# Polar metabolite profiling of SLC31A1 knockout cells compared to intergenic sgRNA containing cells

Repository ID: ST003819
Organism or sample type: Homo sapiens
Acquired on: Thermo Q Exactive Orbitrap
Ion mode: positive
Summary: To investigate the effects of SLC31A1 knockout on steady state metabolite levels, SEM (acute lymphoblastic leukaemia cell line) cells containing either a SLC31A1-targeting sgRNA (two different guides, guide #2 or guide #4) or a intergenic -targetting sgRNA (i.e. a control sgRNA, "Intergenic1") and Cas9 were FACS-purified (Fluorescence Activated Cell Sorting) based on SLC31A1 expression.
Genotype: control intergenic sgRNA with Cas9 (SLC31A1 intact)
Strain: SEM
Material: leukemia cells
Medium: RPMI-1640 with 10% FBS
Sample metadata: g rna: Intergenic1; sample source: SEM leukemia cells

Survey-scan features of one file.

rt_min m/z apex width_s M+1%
10.55 347.167 1.0e5 9 -
10.57 241.031 7.9e5 10 -
10.57 233.027 5.8e5 14 -
10.57 251.041 2.9e5 9 -
10.57 270.059 2.9e5 12 -
10.57 235.092 2.7e5 19 -
10.57 232.140 2.5e5 17 -
10.57 275.037 2.2e5 15 -
10.57 212.080 1.4e5 16 -
10.57 247.045 1.1e5 8 -
10.59 284.097 4.3e5 10 -
10.59 254.087 3.2e5 29 -
10.59 206.066 2.9e5 16 -
10.59 271.027 2.3e5 12 -
10.59 187.071 2.2e5 13 -
10.59 219.174 1.1e5 241 -
10.61 293.097 2.4e5 17 -
10.61 337.087 1.7e5 8 -
10.61 112.039 1.6e5 23 -
10.61 252.992 1.5e5 14 -
10.61 248.042 1.4e5 12 -
10.61 226.055 1.3e5 8 -
10.61 414.076 1.1e5 13 -
10.63 209.003 4.8e5 15 -
10.63 439.020 2.7e5 8 -
10.63 262.103 2.5e5 17 -
10.63 246.985 2.5e5 12 -
10.63 342.103 1.6e5 10 -
10.63 461.001 1.4e5 9 -
10.63 186.040 1.2e5 108 -
10.63 142.050 1.2e5 99 -
10.63 189.123 1.1e5 118 -
10.63 237.080 1.1e5 27 -
10.63 187.021 1.1e5 10 -
10.63 442.098 1.0e5 14 -
10.65 154.086 1.9e5 192 -
10.67 221.077 3.5e5 12 -
10.67 266.087 3.3e5 40 -
10.67 482.997 1.3e5 10 -
10.67 158.081 1.1e5 149 -
10.69 244.045 4.0e5 14 -
10.69 155.082 2.0e5 19 -
10.69 266.027 1.3e5 12 -
10.69 274.974 1.3e5 13 -
10.69 268.103 1.0e5 9 -
10.71 236.076 8.8e5 34 -
10.71 314.108 4.4e5 14 -
10.71 78.055 1.3e5 43 -
10.73 140.034 2.9e5 16 -
10.73 259.042 1.9e5 10 -
10.74 245.113 2.6e5 10 -
10.74 338.076 1.3e5 12 -
10.76 391.086 1.5e5 23 -
10.76 988.111 1.4e5 14 -
10.78 172.024 1.0e6 10 -
10.78 146.045 4.8e5 12 -
10.78 161.056 2.6e5 15 -
10.78 766.620 2.4e5 23 -
10.80 212.084 3.7e5 48 -
10.80 145.061 2.1e5 13 -
10.80 142.037 1.1e5 12 -
10.82 150.998 5.0e5 12 -
10.82 335.073 4.1e5 9 -
10.82 143.045 4.0e5 12 -
10.82 198.040 3.7e5 9 -
10.82 712.006 3.2e5 13 -
10.82 290.145 3.1e5 10 -
10.82 299.087 2.5e5 14 -
10.82 222.982 2.3e5 10 -
10.82 766.698 2.3e5 19 -
10.82 180.050 2.1e5 13 -
10.82 248.087 1.8e5 16 -
10.82 988.312 1.8e5 12 -
10.82 230.027 1.7e5 13 -
10.82 208.045 1.1e5 19 -
10.84 246.061 4.4e5 14 -
10.84 711.864 1.9e5 10 -
10.84 357.055 1.4e5 8 -
10.84 767.083 1.3e5 17 -
10.86 241.154 2.9e5 478 -
10.86 618.698 1.8e5 29 -
10.86 294.081 1.7e5 84 -
10.86 381.051 1.4e5 9 -
10.86 216.050 1.2e5 63 -
10.86 348.092 1.1e5 39 -
10.88 223.075 6.2e5 10 -
10.88 245.027 5.3e5 9 -
10.88 184.049 4.6e5 12 -
10.88 317.047 3.9e5 12 -
10.88 281.030 2.5e5 8 -
10.88 824.095 2.4e5 19 -
10.88 260.197 1.9e5 15 -
10.88 170.096 1.6e5 251 -
10.88 350.093 1.1e5 9 -
10.88 171.005 1.1e5 8 -
10.90 244.081 5.6e5 89 -
10.90 284.097 3.4e5 15 -
10.90 618.573 2.5e5 31 -
10.90 212.176 2.0e5 69 -
10.90 823.259 1.9e5 13 -
10.90 306.081 1.5e5 56 -
10.90 304.161 1.4e5 10 -
10.90 431.079 1.2e5 31 -
10.90 198.097 1.2e5 8 -
10.90 384.049 1.0e5 6 -
10.90 324.092 1.0e5 60 -
10.92 823.761 4.0e5 29 -
10.92 276.071 2.2e5 43 -
10.92 389.130 1.8e5 10 -
10.92 830.423 1.5e5 14 -
10.92 212.127 1.0e5 77 -
10.94 710.034 6.4e5 10 36
10.94 618.448 4.7e5 22 -
10.94 830.591 1.8e5 9 -
10.96 823.594 4.3e5 29 -
10.96 222.040 3.2e5 12 -
10.96 712.148 2.1e5 7 -
10.96 283.042 1.6e5 13 -
10.96 250.056 1.3e5 19 -
10.98 705.795 5.8e5 21 49
10.98 212.085 5.6e5 99 -
10.98 212.087 5.1e5 31 -
10.98 201.051 2.7e5 24 -
10.98 215.094 2.4e5 62 -
10.98 712.293 2.3e5 8 -
10.98 711.934 2.1e5 13 -
10.98 273.072 1.9e5 21 -
10.98 212.109 1.8e5 71 -
10.98 766.544 1.6e5 34 -
10.98 184.141 1.5e5 15 -
10.98 830.340 1.4e5 15 103
10.98 318.093 1.3e5 12 -
10.98 905.914 1.3e5 7 -
10.98 322.076 1.1e5 13 -
11.00 617.696 7.0e5 23 -
11.00 706.510 6.4e5 33 -
11.00 212.106 4.9e5 66 -
11.00 706.654 4.2e5 20 -
11.00 567.969 3.5e5 14 -
11.00 823.426 3.4e5 15 95
11.00 706.939 2.1e5 13 -
11.00 406.097 1.9e5 13 -
11.00 272.039 1.9e5 15 -
11.00 228.123 1.4e5 65 -
11.00 830.925 1.1e5 13 -
11.00 294.022 1.0e5 9 -
11.02 551.952 3.7e5 16 -
11.02 712.221 3.6e5 6 -
11.02 212.179 2.0e5 8 -
11.02 546.999 1.8e5 16 -
11.02 707.982 1.8e5 14 -
11.02 338.341 1.4e5 334 -
11.02 729.964 1.3e5 14 -
11.02 410.025 1.1e5 8 -
11.03 348.070 1.1e6 22 14
11.03 214.099 5.7e5 116 -
11.03 627.948 2.8e5 16 -
11.05 766.929 1.8e5 22 -
11.07 428.036 6.0e5 20 12
11.07 329.097 2.9e5 13 -
11.07 212.014 2.0e5 48 -
11.07 426.047 1.9e5 15 -
11.07 830.505 1.9e5 10 -
11.07 766.852 1.8e5 31 -
11.07 206.114 1.7e5 13 -
11.07 243.061 1.5e5 16 -
11.07 312.092 1.3e5 19 -
11.09 205.082 1.6e5 12 -
11.09 824.261 1.6e5 30 -
11.09 231.050 1.5e5 15 -
11.09 259.044 1.1e5 14 -
11.09 167.034 1.1e5 50 -
11.11 766.775 3.0e5 10 -
11.11 137.059 1.3e5 23 -
11.11 155.034 1.2e5 48 -
11.13 249.060 5.7e5 10 -
11.13 383.217 3.0e5 208 20
11.13 711.863 1.8e5 14 -
11.13 271.042 1.7e5 10 -
11.13 347.058 1.5e5 34 -
11.13 240.071 1.4e5 9 -
11.13 246.109 1.4e5 24 -
11.13 185.044 1.1e5 19 -
11.13 342.102 1.1e5 17 -
11.13 204.050 1.1e5 16 -
11.15 219.050 2.8e5 12 -
11.15 767.008 1.8e5 6 -
11.15 201.039 1.2e5 14 -
11.15 214.034 1.1e5 21 -
11.17 231.061 5.6e5 10 -
11.17 314.108 3.3e5 17 -
11.17 737.993 2.7e5 15 42
11.17 164.128 1.2e5 30 -
11.19 584.088 6.3e5 12 17
11.19 589.044 3.6e5 10 -
11.19 319.063 2.7e5 16 -
11.19 335.058 1.9e5 14 -
11.19 330.102 1.3e5 14 -
11.19 259.056 1.3e5 12 -
11.19 282.081 1.1e5 27 -
11.19 302.087 1.0e5 36 -
11.21 422.035 4.0e5 10 -
11.21 278.087 3.6e5 14 -
11.21 365.082 2.8e5 14 -
11.21 420.318 1.9e5 484 -
11.21 307.077 1.6e5 26 -
11.21 426.990 1.3e5 13 -
11.21 240.050 1.2e5 17 -
11.21 335.156 1.1e5 16 -
11.23 165.051 2.4e5 23 -
11.23 256.045 1.1e5 20 -
11.23 681.481 1.1e5 72 -
11.25 246.985 2.9e5 19 -
11.25 286.055 1.4e5 20 -
11.25 482.997 1.3e5 17 -
11.27 291.082 6.2e5 10 -
11.27 369.100 2.8e5 10 -
11.27 226.055 2.7e5 10 -
11.27 830.674 1.6e5 8 -
11.27 171.029 1.2e5 12 -
11.27 78.896 1.2e5 13 -
11.27 412.961 1.0e5 9 -
11.29 252.992 4.3e5 29 -
11.29 828.923 2.1e5 29 -
11.29 289.054 2.0e5 14 -
11.29 129.018 1.4e5 20 -
11.29 200.040 1.2e5 15 -
11.29 222.061 1.0e5 27 -
11.31 191.066 1.9e5 15 -
11.31 362.108 1.1e5 10 -
11.33 262.144 1.1e5 423 -
11.33 744.081 1.0e5 14 -
11.35 621.066 5.5e5 30 -
11.35 181.008 3.9e5 42 -
11.35 163.071 1.4e5 42 -
11.35 993.103 1.2e5 30 -
11.35 78.865 1.1e5 33 -
11.36 710.505 1.1e6 30 -
11.36 621.693 9.4e5 27 -
11.36 150.998 3.2e5 15 -
11.36 993.705 2.9e5 30 -
11.36 233.124 2.1e5 13 -
11.36 319.113 2.1e5 13 -
11.36 280.066 1.9e5 16 -
11.36 78.880 1.6e5 8 -
11.36 832.084 1.4e5 16 -
11.36 302.048 1.4e5 15 -
11.38 993.304 2.7e5 29 -
11.40 827.921 1.1e6 31 138
11.40 247.056 5.2e5 12 -
11.40 95.060 3.5e5 27 -
11.40 993.505 3.3e5 20 -
11.40 297.060 2.9e5 14 -
11.40 78.896 1.6e5 9 -
11.40 830.589 1.2e5 6 -
11.40 78.912 1.2e5 30 -
11.40 703.645 1.1e5 9 -
11.40 154.097 1.0e5 54 -
11.42 159.040 6.3e5 10 -
11.42 621.818 5.0e5 26 -
11.42 828.756 4.0e5 29 -
11.42 88.039 3.8e5 10 -
11.42 308.097 3.3e5 15 -
11.42 156.026 1.8e5 10 -
11.42 831.917 1.4e5 19 -
11.44 709.646 1.1e6 33 46
11.44 289.044 8.1e5 10 -
11.44 175.144 4.1e5 15 -
11.44 249.052 3.4e5 8 -
11.44 215.006 2.0e5 10 -
11.44 116.034 1.8e5 9 -
11.44 829.089 1.5e5 12 -
11.44 305.018 1.2e5 8 -
11.46 362.119 5.9e5 10 14
11.46 408.161 3.3e5 10 -
11.46 375.114 3.2e5 10 -
11.46 287.087 2.9e5 10 -
11.46 158.045 1.8e5 19 -
11.46 431.102 1.6e5 10 -
11.46 280.044 1.5e5 14 -
11.46 475.203 1.4e5 10 -
11.46 427.094 1.2e5 13 -
11.46 241.082 1.1e5 6 -
11.46 269.077 1.1e5 9 -
11.48 343.053 1.1e6 10 14
11.48 434.105 9.0e5 13 9
11.48 317.047 4.0e5 17 -
11.48 248.076 3.7e5 12 -
11.48 993.905 3.2e5 8 -
11.48 277.066 2.9e5 12 -
11.48 631.169 2.5e5 8 -
11.48 484.276 2.2e5 15 -
11.48 994.106 1.7e5 21 -
11.48 538.168 1.5e5 12 -
11.48 198.112 1.4e5 472 -
11.48 831.584 1.2e5 19 -
11.48 212.011 1.1e5 16 -
11.50 621.944 2.6e5 20 -
11.50 404.025 1.0e5 14 -
11.52 827.753 4.5e5 35 -
11.52 365.068 3.9e5 13 -
11.52 290.050 2.9e5 15 -
11.52 360.113 1.9e5 9 -
11.52 622.068 1.4e5 36 -
11.52 307.066 1.4e5 13 -
11.52 456.088 1.1e5 10 -
11.54 766.618 1.8e5 17 -
11.54 144.102 1.4e5 51 -
11.56 766.697 1.2e5 20 -
11.58 710.791 2.3e5 22 -
11.58 831.752 1.5e5 6 -
11.62 290.145 2.5e5 11 -
11.62 712.218 1.3e5 5 -
11.64 281.026 1.0e5 14 -
11.66 260.040 4.5e5 11 -
11.68 180.087 2.2e5 115 -
11.68 746.097 1.9e5 14 -
11.70 288.071 4.7e5 12 12
11.70 157.170 2.6e5 76 -
11.70 712.006 1.9e5 14 -
11.70 409.095 1.3e5 11 -
11.73 212.104 2.8e5 28 -
11.73 299.037 1.3e5 16 -
11.75 212.011 1.3e5 26 -
11.77 225.050 1.2e5 14 -
11.79 243.965 2.4e5 14 -
11.79 235.080 2.1e5 35 -
11.79 304.023 1.1e5 28 -
11.81 261.121 3.7e5 30 -
11.81 211.037 1.2e5 12 -
11.81 320.001 1.1e5 23 -
11.83 250.051 6.9e5 37 -
11.83 72.081 1.6e5 25 -
11.83 345.051 1.4e5 16 -
11.83 277.095 1.0e5 15 -
11.85 146.165 6.1e5 28 -
11.85 245.026 1.7e5 14 -
11.85 129.139 1.3e5 26 -
11.85 333.042 1.2e5 20 -
11.89 309.165 4.0e5 16 16
11.89 287.037 2.1e5 13 -
11.89 205.155 1.3e5 13 -
11.89 211.019 1.0e5 11 -
11.91 238.038 1.6e5 11 -
11.93 174.998 1.3e5 12 -
11.95 228.196 4.7e5 478 -
11.95 247.045 2.6e5 11 -
11.95 359.058 1.3e5 15 -
11.97 619.165 1.1e6 12 22
11.97 310.086 1.0e6 13 22
11.97 277.102 4.1e5 13 -
11.97 613.157 2.7e5 13 32
11.97 173.136 1.5e5 472 -
11.97 171.029 1.3e5 13 -
11.97 238.055 1.2e5 11 -
11.97 311.085 1.1e5 11 -
11.97 282.082 1.0e5 14 -
11.99 264.071 6.4e5 11 11
11.99 248.076 2.8e5 9 -
11.99 259.092 1.9e5 14 -
11.99 289.066 1.6e5 11 -
12.01 290.050 1.0e6 12 11
12.01 128.034 3.8e5 16 -
12.01 313.175 2.9e5 298 -
12.01 400.243 2.4e5 220 17
12.01 250.988 2.3e5 204 -
12.01 354.102 1.3e5 13 -
12.01 82.014 1.1e5 22 -
12.03 123.040 9.7e5 199 13
12.03 164.067 6.8e5 355 -
12.03 322.076 5.6e5 12 12
12.03 195.025 3.9e5 11 -
12.05 319.077 8.4e5 11 11
12.05 217.045 7.8e5 11 8
12.05 212.106 3.4e5 74 -
12.05 193.034 1.9e5 8 -
12.05 175.024 1.5e5 15 -
12.05 236.051 1.3e5 13 -
12.07 502.002 8.0e5 13 12
12.07 506.944 7.4e5 13 24
12.07 164.103 6.4e5 21 -
12.07 547.972 6.1e5 15 26
12.07 210.061 3.8e5 11 -
12.07 523.971 2.3e5 15 20
12.07 506.959 2.1e5 18 -
12.07 528.925 1.6e5 15 -
12.07 170.117 1.0e5 244 -
12.09 141.051 1.1e5 368 -
12.09 569.953 1.0e5 13 -
12.09 188.116 1.0e5 9 -
12.12 263.087 8.5e5 12 11
12.12 193.134 3.4e5 414 -
12.12 444.031 2.1e5 22 -
12.14 245.077 6.0e5 12 12
12.14 249.072 3.0e5 11 -
12.16 374.974 1.1e5 23 -
12.18 243.011 3.0e5 9 -
12.18 194.045 2.0e5 13 -
12.18 398.129 1.2e5 16 -
12.20 333.021 3.9e5 15 12
